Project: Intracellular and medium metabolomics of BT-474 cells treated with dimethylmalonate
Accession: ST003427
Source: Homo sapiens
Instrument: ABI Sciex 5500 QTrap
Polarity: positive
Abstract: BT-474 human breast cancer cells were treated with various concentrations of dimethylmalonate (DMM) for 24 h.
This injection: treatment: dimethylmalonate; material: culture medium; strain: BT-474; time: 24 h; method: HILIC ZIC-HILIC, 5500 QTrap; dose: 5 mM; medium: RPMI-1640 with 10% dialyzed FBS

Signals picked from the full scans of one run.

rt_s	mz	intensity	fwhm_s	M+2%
224	86.096	8.0e4	12	-
250	456.800	1.0e3	4	-
262	456.800	1.0e3	7	-
264	86.096	5.3e6	11	-
264	69.070	5.1e6	10	-
278	456.800	4.5e2	6	-
382	90.055	4.1e6	9	-
415	76.039	4.4e5	10	-
458	122.027	1.1e5	62	-
602	60.080	2.6e5	16	-
